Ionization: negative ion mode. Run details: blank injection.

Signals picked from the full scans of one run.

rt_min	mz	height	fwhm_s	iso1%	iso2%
4.77	199.036	1.1e5	24	-	-
4.77	395.045	9.1e4	16	-	-
4.80	146.017	9.7e4	20	-	-
4.83	183.513	1.2e5	47	-	-
4.83	293.053	1.0e5	28	-	-
4.83	111.007	7.3e4	29	-	-
4.86	208.038	1.3e5	33	-	-
4.86	303.037	1.1e5	31	-	-
4.86	278.042	1.0e5	24	-	-
4.86	88.005	8.0e4	14	-	-
4.86	127.050	7.7e4	29	-	-
4.86	296.032	7.1e4	12	-	-
4.89	116.024	1.4e5	22	-	-
4.93	338.053	1.1e5	20	-	-
5.00	260.042	1.3e5	84	-	-
5.00	239.058	9.3e4	16	-	-
5.00	112.014	9.0e4	8	-	-
5.00	177.012	8.9e4	22	-	-
5.00	177.040	8.3e4	26	-	-
5.00	125.036	7.5e4	20	-	-
5.00	193.025	7.3e4	14	-	-
5.03	72.008	1.3e5	160	-	-
5.03	237.004	1.1e5	16	-	-
5.03	150.042	8.1e4	65	-	-
5.03	274.047	6.9e4	14	-	-
5.06	285.270	1.1e5	32	-	-
5.06	112.050	1.1e5	32	-	-
5.06	162.029	1.0e5	36	-	-
5.06	220.178	1.0e5	71	-	-
5.06	271.227	9.0e4	32	-	-
5.06	131.011	7.1e4	10	-	-
5.06	124.989	6.0e4	31	-	-
5.09	239.139	1.2e5	65	-	-
5.09	128.070	9.7e4	20	-	-
5.13	368.054	1.3e5	35	-	-
5.13	170.995	1.3e5	104	-	-
5.13	155.045	1.0e5	14	-	-
5.13	83.012	8.7e4	18	-	-
5.13	139.974	8.0e4	30	-	-
5.13	192.004	8.0e4	29	-	-
5.13	146.017	7.1e4	19	-	-
5.16	259.009	9.5e4	16	-	-
5.16	232.046	9.4e4	31	-	-
5.20	338.053	1.3e5	19	-	-
5.20	200.028	1.0e5	18	-	-
5.20	102.063	9.3e4	33	-	-
5.20	152.070	8.3e4	25	-	-
5.20	294.178	6.6e4	18	-	-
5.23	183.003	1.4e5	256	-	-
5.23	269.247	1.3e5	59	-	-
5.23	250.036	1.3e5	51	-	-
5.23	211.025	1.1e5	159	-	-
5.23	163.060	1.0e5	16	-	-
5.26	181.026	1.4e5	35	-	-
5.26	254.248	1.1e5	28	-	-
5.26	212.009	9.7e4	21	-	-
5.26	172.014	8.4e4	37	-	-
5.26	182.011	6.3e4	14	-	-
5.29	178.024	1.1e5	117	-	-
5.29	142.003	9.7e4	57	-	-
5.29	210.041	9.7e4	16	-	-
5.33	208.011	1.2e5	47	-	-
5.33	149.009	1.0e5	49	-	-
5.35	351.027	1.0e5	117	-	-
5.35	149.059	6.9e4	19	-	-
5.35	73.995	6.8e4	33	-	-
5.39	251.050	1.3e5	23	-	-
5.39	253.216	1.2e5	81	-	-
5.39	297.027	1.1e5	63	-	-
5.42	258.005	9.7e4	35	-	-
5.42	236.031	9.6e4	22	-	-
5.45	216.999	1.6e5	45	-	-
5.45	239.058	1.0e5	73	-	-
5.45	189.004	9.5e4	22	-	-
5.45	311.042	9.0e4	51	-	-
5.45	122.006	8.2e4	39	-	-
5.45	155.070	7.3e4	16	-	-
5.49	127.075	1.2e5	143	-	-
5.49	112.014	1.1e5	51	-	-
5.49	277.183	1.1e5	63	-	-
5.49	214.036	9.4e4	55	-	-
5.49	140.034	6.9e4	31	-	-
5.52	136.941	1.0e5	12	-	-
5.52	90.008	1.0e5	99	-	-
5.52	111.007	8.2e4	22	-	-
5.52	232.025	8.2e4	14	-	-
5.55	122.031	1.5e5	101	-	-
5.55	113.023	1.3e5	152	-	-
5.55	225.024	1.0e5	89	-	-
5.55	212.074	1.0e5	18	-	-
5.55	163.060	9.8e4	12	-	-
5.59	248.031	1.1e5	22	-	-
5.59	111.936	1.0e5	22	-	-
5.59	229.047	1.0e5	80	-	-
5.59	173.117	9.6e4	31	-	-
5.59	262.047	7.8e4	30	-	-
5.59	167.053	6.8e4	21	-	-
5.62	128.070	1.3e5	16	-	-
5.62	112.002	1.2e5	134	-	-
5.62	170.081	1.2e5	176	-	-
